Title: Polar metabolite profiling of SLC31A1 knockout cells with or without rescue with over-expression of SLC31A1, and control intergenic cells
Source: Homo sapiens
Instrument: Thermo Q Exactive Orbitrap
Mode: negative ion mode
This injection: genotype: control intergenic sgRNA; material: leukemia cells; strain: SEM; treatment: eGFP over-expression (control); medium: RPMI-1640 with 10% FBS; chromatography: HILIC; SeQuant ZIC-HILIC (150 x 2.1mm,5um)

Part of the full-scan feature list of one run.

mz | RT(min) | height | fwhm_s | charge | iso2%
353.089 | 8.94 | 6.8e6 | 5 | 1 | -
353.053 | 8.95 | 4.1e7 | 12 | 1 | 2
168.012 | 8.95 | 3.4e7 | 10 | 1 | 4
166.044 | 8.95 | 2.8e7 | 10 | 1 | -
365.053 | 8.95 | 2.4e7 | 5 | 1 | 3
335.043 | 8.95 | 2.3e7 | 12 | 1 | 2
337.058 | 8.95 | 1.9e7 | 8 | 1 | -
309.063 | 8.95 | 1.5e7 | 7 | 1 | 2
307.048 | 8.95 | 9.6e6 | 5 | 1 | -
265.037 | 8.95 | 8.1e6 | 11 | 1 | -
191.037 | 8.95 | 6.1e6 | 16 | - | -
364.057 | 8.95 | 5.9e6 | 5 | - | -
336.062 | 8.95 | 4.9e6 | 6 | - | -
212.002 | 8.95 | 4.6e6 | 10 | - | -
308.067 | 8.95 | 4.0e6 | 5 | - | -
352.057 | 8.97 | 9.5e6 | 12 | - | -
334.047 | 8.97 | 5.5e6 | 12 | - | -
134.895 | 8.98 | 3.4e7 | 19 | - | -
96.970 | 8.98 | 2.2e7 | 37 | - | -
369.084 | 8.98 | 1.5e7 | 10 | 1 | 4
98.967 | 8.98 | 8.8e6 | 8 | - | -
341.078 | 8.98 | 6.6e6 | 10 | 1 | -
179.020 | 8.98 | 6.0e6 | 11 | - | -
132.868 | 8.98 | 5.3e6 | 33 | - | -
368.088 | 8.98 | 3.9e6 | 11 | - | -
338.078 | 9.02 | 6.6e7 | 10 | - | -
339.074 | 9.03 | 2.7e8 | 10 | 1 | -
197.808 | 9.03 | 4.4e6 | 10 | - | -
94.981 | 9.08 | 1.8e7 | 10 | - | -
139.984 | 9.14 | 4.1e6 | 11 | - | -
295.885 | 9.16 | 3.8e6 | 22 | - | -
134.895 | 9.19 | 8.4e6 | 10 | - | -
790.937 | 9.19 | 6.2e6 | 6 | 1 | 26
257.981 | 9.19 | 4.6e6 | 3 | 1 | 22
94.981 | 9.24 | 3.0e7 | 13 | - | -
128.035 | 9.27 | 7.0e6 | 22 | - | -
127.051 | 9.30 | 3.9e6 | 13 | 1 | -
540.054 | 9.31 | 4.3e6 | 15 | - | -
145.062 | 9.32 | 5.6e7 | 13 | 1 | 1
662.103 | 9.32 | 4.6e6 | 15 | 1 | 6
106.996 | 9.32 | 4.2e6 | 10 | - | -
217.035 | 9.38 | 1.7e7 | 13 | 1 | 1
130.998 | 9.38 | 3.8e6 | 13 | - | -
456.087 | 9.39 | 7.9e6 | 14 | 1 | 8
124.007 | 9.43 | 6.2e7 | 13 | 1 | 5
94.981 | 9.43 | 3.5e7 | 10 | - | -
131.046 | 9.46 | 1.8e7 | 11 | 1 | -
135.030 | 9.51 | 6.2e6 | 34 | - | -
106.996 | 9.51 | 4.5e6 | 10 | - | -
188.056 | 9.54 | 2.2e7 | 13 | 1 | 1
161.045 | 9.54 | 7.4e6 | 11 | 1 | -
272.883 | 9.64 | 4.4e6 | 13 | - | -
194.906 | 9.67 | 1.5e7 | 16 | - | -
460.961 | 9.67 | 8.6e6 | 6 | 1 | 8
229.976 | 9.69 | 1.6e7 | 10 | 1 | 5
329.902 | 9.69 | 7.1e6 | 8 | 1 | 6
182.009 | 9.70 | 1.8e7 | 13 | 1 | 1
153.997 | 9.72 | 4.4e7 | 54 | - | -
106.996 | 9.72 | 5.9e6 | 10 | - | -
129.019 | 9.75 | 5.5e6 | 22 | 1 | -
297.912 | 9.77 | 7.4e6 | 19 | - | -
104.035 | 9.78 | 6.2e6 | 14 | - | -
74.025 | 9.78 | 5.4e6 | 11 | - | -
214.048 | 9.80 | 2.0e7 | 13 | 1 | -
130.051 | 9.80 | 9.4e6 | 6 | - | -
146.046 | 9.83 | 4.0e8 | 8 | - | -
168.043 | 9.86 | 1.0e7 | 14 | 1 | -
315.081 | 9.86 | 3.7e6 | 11 | 1 | -
174.041 | 9.88 | 2.8e8 | 13 | 1 | 1
128.035 | 9.88 | 6.9e7 | 16 | 1 | -
182.058 | 9.88 | 2.8e7 | 14 | 1 | 1
147.049 | 9.88 | 2.6e7 | 13 | 1 | -
102.056 | 9.88 | 2.5e7 | 13 | 1 | -
244.059 | 9.88 | 1.9e7 | 14 | 1 | -
130.051 | 9.88 | 1.5e7 | 8 | 1 | -
329.112 | 9.88 | 9.0e6 | 10 | 1 | 2
218.035 | 9.88 | 4.8e6 | 13 | - | -
152.060 | 9.88 | 4.6e6 | 11 | - | -
96.970 | 9.91 | 2.7e7 | 16 | - | -
114.020 | 9.91 | 4.1e6 | 13 | - | -
218.067 | 9.94 | 8.6e6 | 14 | 1 | -
132.030 | 10.02 | 1.2e7 | 13 | 1 | -
137.041 | 10.02 | 4.0e6 | 11 | - | -
506.058 | 10.06 | 7.3e6 | 12 | 1 | 9
503.055 | 10.07 | 1.2e8 | 12 | 1 | 8
153.997 | 10.07 | 6.2e7 | 24 | - | -
304.061 | 10.07 | 3.0e7 | 13 | 1 | 3
80.975 | 10.07 | 2.8e7 | 6 | - | -
106.996 | 10.07 | 5.3e6 | 6 | - | -
75.009 | 10.07 | 4.1e6 | 8 | - | -
171.006 | 10.12 | 3.2e7 | 13 | 1 | -
78.959 | 10.12 | 3.9e6 | 5 | - | -
80.975 | 10.15 | 4.2e7 | 8 | - | -
180.900 | 10.15 | 3.3e7 | 10 | - | -
426.022 | 10.15 | 1.5e7 | 13 | 1 | -
162.957 | 10.15 | 1.1e7 | 10 | - | -
162.889 | 10.15 | 5.7e6 | 14 | - | -
158.952 | 10.15 | 5.4e6 | 14 | - | -
181.900 | 10.15 | 3.6e6 | 14 | - | -
222.923 | 10.17 | 8.0e6 | 11 | - | -
203.916 | 10.17 | 4.6e6 | 14 | - | -
204.912 | 10.17 | 4.0e6 | 11 | 1 | 5
106.996 | 10.20 | 5.2e6 | 16 | - | -
277.943 | 10.23 | 9.4e7 | 17 | - | -
279.939 | 10.27 | 8.4e6 | 17 | - | -
278.947 | 10.27 | 6.7e6 | 16 | 1 | 2
164.056 | 10.28 | 9.2e6 | 16 | 1 | -
147.030 | 10.31 | 3.1e7 | 8 | 1 | -
606.075 | 10.33 | 2.1e7 | 14 | 1 | 6
117.019 | 10.33 | 7.6e6 | 13 | 1 | -
194.906 | 10.36 | 7.2e6 | 16 | - | -
427.054 | 10.47 | 5.7e6 | 10 | 1 | -
408.047 | 10.47 | 4.1e6 | 10 | - | -
409.043 | 10.49 | 1.7e7 | 10 | 1 | 5
391.033 | 10.49 | 1.4e7 | 10 | 1 | 3
191.020 | 10.49 | 3.1e7 | 19 | 1 | -
94.981 | 10.49 | 2.8e7 | 66 | - | -
87.009 | 10.49 | 7.6e6 | 18 | 1 | -
228.944 | 10.49 | 6.4e6 | 14 | 1 | 3
209.030 | 10.49 | 5.5e6 | 14 | 1 | -
105.019 | 10.49 | 5.3e6 | 8 | - | -
129.019 | 10.52 | 2.4e7 | 24 | 1 | -
75.009 | 10.52 | 1.1e7 | 6 | - | -
111.009 | 10.52 | 5.3e6 | 14 | - | -
407.028 | 10.55 | 4.0e7 | 12 | 1 | 2
425.038 | 10.55 | 1.9e7 | 12 | 1 | 3
406.031 | 10.55 | 1.0e7 | 12 | - | -
424.042 | 10.55 | 5.1e6 | 11 | - | -
145.014 | 10.57 | 1.8e7 | 14 | 1 | -
101.024 | 10.57 | 1.0e7 | 14 | 1 | -
423.023 | 10.60 | 5.4e7 | 10 | 1 | -
163.025 | 10.60 | 3.9e7 | 11 | 1 | 1
207.014 | 10.60 | 3.1e7 | 13 | 1 | 2
422.026 | 10.60 | 1.4e7 | 10 | - | -
244.939 | 10.60 | 1.3e7 | 12 | - | -
306.940 | 10.60 | 1.0e7 | 11 | 1 | 3
105.019 | 10.60 | 9.5e6 | 6 | - | -
453.994 | 10.65 | 4.2e6 | 10 | 1 | -
245.971 | 10.73 | 4.5e7 | 13 | 1 | 4
105.019 | 10.76 | 4.9e7 | 6 | - | -
377.017 | 10.76 | 1.5e7 | 10 | 1 | 3
106.996 | 10.76 | 4.8e6 | 21 | - | -
276.929 | 10.79 | 9.8e6 | 24 | - | -
395.027 | 10.79 | 8.6e6 | 12 | - | -
105.019 | 10.81 | 8.5e7 | 5 | - | -
177.004 | 10.84 | 1.6e7 | 19 | 1 | -
96.970 | 10.84 | 9.8e6 | 18 | - | -
363.001 | 10.89 | 2.8e8 | 10 | 1 | 3
362.005 | 10.89 | 6.9e7 | 10 | - | -
133.014 | 10.89 | 8.1e7 | 11 | 1 | 1
318.015 | 10.89 | 1.4e7 | 10 | - | -
275.021 | 10.89 | 5.1e6 | 8 | 1 | -
168.991 | 10.89 | 4.8e6 | 13 | - | -
319.011 | 10.92 | 6.1e7 | 10 | 1 | 3
115.004 | 10.92 | 1.0e7 | 13 | 1 | -
349.022 | 10.92 | 1.0e7 | 13 | 1 | 3
291.016 | 10.92 | 4.7e6 | 13 | - | -
179.056 | 10.95 | 6.9e7 | 13 | 1 | 1
365.053 | 10.95 | 2.1e7 | 9 | 1 | 3
364.057 | 10.95 | 5.7e6 | 9 | - | -
161.045 | 10.95 | 4.0e6 | 13 | - | -
527.957 | 11.05 | 2.5e7 | 13 | 1 | 14
263.475 | 11.05 | 1.3e7 | 13 | 2 | -
426.022 | 11.05 | 5.2e6 | 11 | 1 | -
545.969 | 11.05 | 4.9e6 | 13 | 1 | 13
505.988 | 11.07 | 8.6e7 | 13 | 1 | 3
393.012 | 11.15 | 8.0e7 | 19 | 1 | 4
392.016 | 11.16 | 2.0e7 | 19 | - | -
377.017 | 11.16 | 7.4e6 | 11 | 1 | 3
565.048 | 11.19 | 1.3e7 | 13 | 1 | 5
135.030 | 11.21 | 2.0e8 | 19 | 1 | 1
207.014 | 11.21 | 4.1e7 | 19 | 1 | 2
106.996 | 11.21 | 5.9e6 | 6 | - | -
423.023 | 11.23 | 3.5e8 | 16 | 1 | 4
422.027 | 11.23 | 8.6e7 | 15 | - | -
94.981 | 11.29 | 2.6e7 | 26 | - | -
128.035 | 11.29 | 2.2e7 | 21 | - | -
303.083 | 11.45 | 3.8e6 | 11 | 1 | 3
94.981 | 11.48 | 2.6e7 | 16 | - | -
106.996 | 11.48 | 6.5e6 | 14 | - | -
261.948 | 11.53 | 5.9e7 | 17 | 1 | 9
335.006 | 11.61 | 2.0e7 | 10 | 1 | 3
237.025 | 11.61 | 8.7e6 | 22 | 1 | 2
334.010 | 11.61 | 5.3e6 | 9 | - | -
118.998 | 11.64 | 2.6e7 | 11 | 1 | 1
128.035 | 11.64 | 1.9e7 | 160 | - | -
306.940 | 11.64 | 1.1e7 | 40 | 1 | -
94.981 | 11.67 | 2.6e7 | 5 | - | -
194.906 | 11.75 | 7.9e6 | 11 | - | -
297.912 | 11.75 | 4.4e6 | 39 | - | -
153.997 | 11.78 | 5.4e7 | 101 | - | -
94.981 | 11.78 | 2.8e7 | 29 | - | -
252.983 | 11.80 | 1.3e7 | 9 | 1 | 3
330.960 | 11.80 | 6.8e6 | 8 | 1 | 8
313.004 | 11.83 | 5.4e6 | 12 | 1 | 3
360.971 | 11.85 | 7.7e6 | 10 | 1 | 6
282.993 | 11.86 | 2.9e7 | 23 | 1 | 4
365.017 | 11.86 | 1.1e7 | 8 | 1 | 2
281.997 | 11.86 | 6.9e6 | 24 | - | -
395.027 | 11.88 | 7.8e6 | 8 | 1 | 2
